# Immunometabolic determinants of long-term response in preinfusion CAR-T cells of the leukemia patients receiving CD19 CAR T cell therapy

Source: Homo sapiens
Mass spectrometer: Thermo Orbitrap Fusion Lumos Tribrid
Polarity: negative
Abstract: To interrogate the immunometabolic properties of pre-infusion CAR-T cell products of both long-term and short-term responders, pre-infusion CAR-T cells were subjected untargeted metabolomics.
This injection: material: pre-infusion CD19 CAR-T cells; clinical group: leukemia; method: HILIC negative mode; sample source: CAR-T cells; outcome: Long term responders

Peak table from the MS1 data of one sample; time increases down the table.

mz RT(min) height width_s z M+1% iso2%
194.9060 6.02 1.8e5 31 - - -
202.1056 6.02 7.3e4 7 - - -
197.0934 6.02 3.5e4 38 - - -
261.0627 6.03 9.7e4 10 - - -
224.0368 6.03 6.3e4 9 - - -
268.9631 6.03 4.2e4 11 - - -
166.0720 6.04 1.1e5 8 - - -
202.0486 6.04 7.0e4 6 - - -
334.0343 6.04 6.2e4 8 - - -
303.1097 6.04 5.4e4 8 - - -
202.1085 6.04 4.6e4 14 - - -
298.9419 6.04 4.2e4 9 - - -
201.9585 6.04 3.2e4 27 - - -
100.9336 6.04 3.0e4 7 - - -
88.0404 6.04 2.9e4 35 - - -
256.0590 6.04 2.7e4 15 - - -
290.9687 6.05 1.5e5 10 - - -
394.0553 6.05 1.5e5 7 1 27 -
72.0090 6.05 7.5e4 10 - - -
267.0653 6.05 5.1e4 9 - - -
300.9387 6.05 4.4e4 9 - - -
227.9729 6.05 3.2e4 14 - - -
203.0818 6.05 2.9e4 7 - - -
247.9972 6.05 2.9e4 7 - - -
340.0413 6.05 2.7e4 7 - - -
225.0306 6.06 1.8e5 10 - - -
435.1424 6.06 9.9e4 7 1 25 -
432.9536 6.06 5.8e4 8 1 33 -
202.4720 6.06 5.8e4 4 - - -
398.1235 6.06 5.1e4 11 - - -
302.0549 6.06 4.0e4 14 - - -
156.0013 6.06 3.7e4 38 - - -
285.0989 6.06 3.3e4 9 - - -
309.1011 6.06 3.2e4 17 - - -
362.9955 6.06 3.2e4 8 - - -
123.0088 6.06 2.7e4 98 - - -
202.0643 6.07 2.9e5 10 - - -
116.0099 6.07 1.4e5 5 - - -
202.0562 6.07 1.3e5 14 - - -
149.0519 6.07 8.8e4 8 1 19 30
